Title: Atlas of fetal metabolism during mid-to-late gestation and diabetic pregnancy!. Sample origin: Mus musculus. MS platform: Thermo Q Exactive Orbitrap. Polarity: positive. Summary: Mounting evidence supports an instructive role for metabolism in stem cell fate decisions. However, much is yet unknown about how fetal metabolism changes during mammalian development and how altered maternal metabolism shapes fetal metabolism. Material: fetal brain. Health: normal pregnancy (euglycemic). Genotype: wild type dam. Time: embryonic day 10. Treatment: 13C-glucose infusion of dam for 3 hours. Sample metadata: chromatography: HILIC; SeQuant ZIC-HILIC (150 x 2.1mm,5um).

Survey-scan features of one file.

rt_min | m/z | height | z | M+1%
7.71 | 124.9980 | 1.8e5 | - | -
7.71 | 293.0911 | 1.7e5 | - | -
7.71 | 161.1274 | 1.6e5 | - | -
7.71 | 294.0931 | 1.4e5 | - | -
7.71 | 330.1409 | 1.3e5 | - | -
7.71 | 146.1168 | 1.0e5 | - | -
7.71 | 214.0980 | 1.0e5 | - | -
7.71 | 213.0930 | 5.1e4 | - | -
7.75 | 513.1369 | 1.6e5 | - | -
7.75 | 359.1459 | 1.3e5 | - | -
7.75 | 233.0756 | 1.0e5 | - | -
7.75 | 360.1482 | 8.1e4 | - | -
7.80 | 149.0569 | 2.1e5 | - | -
7.80 | 148.0114 | 1.2e5 | - | -
7.80 | 107.0805 | 1.2e5 | - | -
7.80 | 629.2488 | 9.6e4 | - | -
7.80 | 148.0681 | 7.8e4 | - | -
7.80 | 150.0599 | 5.4e4 | - | -
7.85 | 367.2079 | 2.5e5 | - | -
7.85 | 185.0472 | 2.0e5 | - | -
7.85 | 148.0841 | 1.1e5 | - | -
7.85 | 471.1381 | 1.1e5 | - | -
7.85 | 421.1092 | 1.0e5 | - | -
7.85 | 397.1544 | 1.0e5 | - | -
7.85 | 85.0478 | 8.5e4 | - | -
7.85 | 149.0433 | 8.2e4 | - | -
7.85 | 150.0467 | 8.1e4 | - | -
7.85 | 103.0582 | 8.0e4 | - | -
7.85 | 148.0340 | 6.4e4 | - | -
7.85 | 112.0867 | 5.3e4 | - | -
7.90 | 84.0445 | 2.4e5 | - | -
7.90 | 86.0959 | 1.7e5 | - | -
7.90 | 91.7834 | 1.4e5 | - | -
7.90 | 104.1061 | 7.5e4 | - | -
7.95 | 367.2190 | 2.9e5 | - | -
7.95 | 80.9730 | 1.3e5 | - | -
7.95 | 339.1059 | 1.3e5 | - | -
7.95 | 71.0726 | 9.8e4 | - | -
7.95 | 377.1482 | 7.8e4 | - | -
7.95 | 98.9814 | 6.8e4 | - | -
7.95 | 264.0885 | 6.3e4 | - | -
7.95 | 425.0411 | 5.2e4 | - | -
8.00 | 203.1132 | 2.3e5 | - | -
8.00 | 353.1065 | 1.8e5 | - | -
8.00 | 378.1216 | 1.6e5 | - | -
8.05 | 136.0507 | 2.7e5 | - | -
8.05 | 175.1075 | 1.4e5 | - | -
8.05 | 336.1383 | 1.2e5 | - | -
8.05 | 162.0984 | 1.1e5 | - | -
8.05 | 164.0908 | 8.9e4 | - | -
8.05 | 384.1123 | 8.8e4 | - | -
8.05 | 98.0600 | 4.5e4 | - | -
8.10 | 297.5866 | 1.9e5 | - | -
8.10 | 222.0280 | 1.8e5 | - | -
8.10 | 359.1669 | 1.6e5 | - | -
8.10 | 351.1081 | 1.4e5 | - | -
8.10 | 285.1176 | 7.4e4 | - | -
8.10 | 485.1269 | 7.2e4 | - | -
8.10 | 102.1277 | 5.5e4 | - | -
8.15 | 402.1525 | 2.4e5 | - | -
8.15 | 381.1010 | 1.4e5 | - | -
8.15 | 175.0897 | 1.1e5 | - | -
8.15 | 162.0542 | 1.0e5 | - | -
8.15 | 249.0525 | 9.6e4 | - | -
8.15 | 345.1403 | 9.0e4 | - | -
8.15 | 301.1254 | 8.9e4 | - | -
8.15 | 88.0394 | 8.3e4 | - | -
8.15 | 238.0911 | 5.9e4 | - | -
8.15 | 163.0727 | 5.7e4 | - | -
8.15 | 198.0362 | 5.7e4 | - | -
8.15 | 422.2026 | 4.4e4 | - | -
8.15 | 97.9913 | 4.2e4 | - | -
8.21 | 404.1594 | 1.9e5 | - | -
8.21 | 373.1620 | 1.9e5 | - | -
8.21 | 403.1560 | 1.3e5 | - | -
8.21 | 330.0710 | 9.9e4 | - | -
8.21 | 116.0340 | 8.5e4 | - | -
8.21 | 250.0918 | 7.6e4 | - | -
8.21 | 137.0543 | 7.6e4 | - | -
8.21 | 323.1004 | 5.0e4 | - | -
8.21 | 456.1983 | 4.5e4 | - | -
8.21 | 459.1817 | 3.6e4 | - | -
8.26 | 245.0598 | 1.6e5 | - | -
8.26 | 378.0677 | 9.8e4 | - | -
8.26 | 156.0974 | 9.2e4 | - | -
8.26 | 156.0828 | 9.0e4 | - | -
8.26 | 195.0022 | 9.0e4 | - | -
8.26 | 511.0936 | 8.8e4 | - | -
8.26 | 302.0621 | 8.2e4 | - | -
8.26 | 263.0482 | 6.6e4 | - | -
8.26 | 156.0692 | 6.3e4 | - | -
8.26 | 112.0504 | 4.2e4 | - | -
8.26 | 329.1472 | 3.7e4 | - | -
8.26 | 170.1167 | 2.6e4 | - | -
8.26 | 308.0627 | 2.6e4 | - | -
8.26 | 167.1533 | 2.2e4 | - | -
8.31 | 431.0703 | 2.0e5 | 1 | 17
8.31 | 306.0738 | 1.9e5 | - | -
8.31 | 282.1169 | 9.8e4 | - | -
8.31 | 190.0464 | 8.4e4 | - | -
8.31 | 264.0462 | 8.3e4 | - | -
8.31 | 164.0546 | 8.0e4 | - | -
8.31 | 560.0763 | 6.6e4 | - | -
8.31 | 176.0302 | 6.6e4 | - | -
8.31 | 161.0914 | 4.2e4 | - | -
8.31 | 156.0237 | 3.8e4 | - | -
8.31 | 239.1858 | 2.2e4 | - | -
8.31 | 365.1033 | 1.6e4 | - | -
8.36 | 356.0849 | 1.2e5 | - | -
8.36 | 159.1119 | 9.2e4 | - | -
8.36 | 119.0893 | 6.5e4 | - | -
8.36 | 288.0634 | 6.0e4 | - | -
8.36 | 373.1096 | 5.7e4 | - | -
8.36 | 340.0262 | 5.6e4 | - | -
8.36 | 310.1114 | 4.4e4 | - | -
8.36 | 359.0940 | 3.3e4 | - | -
8.36 | 132.0650 | 3.1e4 | - | -
8.36 | 253.0216 | 2.1e4 | - | -
8.36 | 432.2356 | 2.0e4 | - | -
8.36 | 165.1127 | 1.8e4 | - | -
8.41 | 205.0810 | 2.6e5 | - | -
8.41 | 445.0585 | 1.8e5 | - | -
8.41 | 172.0710 | 1.2e5 | - | -
8.41 | 184.1371 | 1.1e5 | - | -
8.41 | 656.0941 | 1.0e5 | - | -
8.41 | 400.2420 | 9.0e4 | - | -
8.41 | 384.0543 | 8.6e4 | - | -
8.41 | 606.1418 | 8.5e4 | - | -
8.41 | 184.1069 | 8.1e4 | - | -
8.41 | 473.1320 | 6.2e4 | - | -
8.41 | 442.1832 | 4.4e4 | - | -
8.41 | 210.0598 | 4.2e4 | - | -
8.41 | 249.9977 | 3.9e4 | - | -
8.41 | 237.1949 | 3.6e4 | - | -
8.41 | 342.0678 | 3.6e4 | - | -
8.41 | 192.0490 | 2.8e4 | - | -
8.41 | 318.1279 | 2.3e4 | - | -
8.41 | 470.1413 | 1.9e4 | - | -
8.47 | 212.0316 | 2.1e5 | - | -
8.47 | 212.0528 | 2.0e5 | - | -
8.47 | 212.0631 | 1.5e5 | - | -
8.47 | 212.0114 | 1.5e5 | - | -
8.47 | 845.1465 | 1.4e5 | - | -
8.47 | 519.1242 | 1.2e5 | - | -
8.47 | 216.0131 | 1.2e5 | - | -
8.47 | 483.0433 | 1.1e5 | - | -
8.47 | 325.0412 | 1.1e5 | - | -
8.47 | 211.9609 | 1.0e5 | - | -
8.47 | 212.0285 | 1.0e5 | - | -
8.47 | 212.0700 | 5.9e4 | - | -
8.47 | 313.1738 | 4.6e4 | - | -
8.47 | 455.0731 | 4.5e4 | - | -
8.47 | 300.0365 | 4.1e4 | - | -
8.47 | 317.0631 | 2.6e4 | - | -
8.47 | 176.0657 | 2.5e4 | - | -
8.47 | 101.0710 | 2.4e4 | - | -
8.47 | 630.1287 | 2.0e4 | - | -
8.47 | 224.1270 | 1.7e4 | - | -
8.47 | 262.0951 | 1.7e4 | - | -
8.47 | 186.1118 | 1.5e4 | - | -
8.52 | 191.0653 | 2.6e5 | - | -
8.52 | 290.0187 | 2.6e5 | - | -
8.52 | 168.0283 | 1.9e5 | 1 | 10
8.52 | 315.1046 | 1.2e5 | - | -
8.52 | 248.0750 | 1.1e5 | - | -
8.52 | 213.0931 | 1.0e5 | - | -
8.52 | 195.0155 | 9.2e4 | - | -
8.52 | 615.1510 | 8.0e4 | - | -
8.52 | 614.1059 | 7.8e4 | - | -
8.52 | 260.0517 | 6.6e4 | - | -
8.52 | 613.1021 | 6.3e4 | - | -
8.52 | 422.0333 | 5.0e4 | - | -
8.52 | 138.0543 | 5.0e4 | - | -
8.52 | 630.0680 | 4.9e4 | - | -
8.52 | 382.1468 | 4.1e4 | - | -
8.52 | 132.1014 | 3.9e4 | - | -
8.52 | 255.0632 | 3.7e4 | - | -
8.52 | 631.1323 | 3.5e4 | - | -
8.52 | 168.0648 | 2.8e4 | - | -
8.52 | 405.0073 | 2.4e4 | - | -
8.52 | 422.2220 | 2.2e4 | - | -
8.52 | 394.1869 | 1.7e4 | - | -
8.52 | 247.0468 | 1.7e4 | - | -
8.52 | 192.0015 | 1.5e4 | - | -
8.57 | 639.0694 | 1.3e5 | - | -
8.57 | 257.0406 | 5.9e4 | - | -
8.57 | 431.0443 | 4.9e4 | - | -
8.57 | 491.0297 | 3.2e4 | - | -
8.57 | 180.0860 | 3.1e4 | - | -
8.57 | 272.0862 | 3.1e4 | - | -
8.57 | 171.0043 | 3.0e4 | - | -
8.57 | 244.1166 | 2.2e4 | - | -
8.57 | 184.1173 | 1.9e4 | - | -
8.57 | 211.8476 | 1.8e4 | - | -
8.57 | 174.1118 | 1.8e4 | - | -
8.57 | 197.0376 | 1.8e4 | - | -
8.57 | 225.1221 | 1.5e4 | - | -
8.63 | 235.0912 | 2.0e5 | 1 | 11
8.63 | 564.0950 | 1.9e5 | - | -
8.63 | 146.0263 | 1.3e5 | 1 | 13
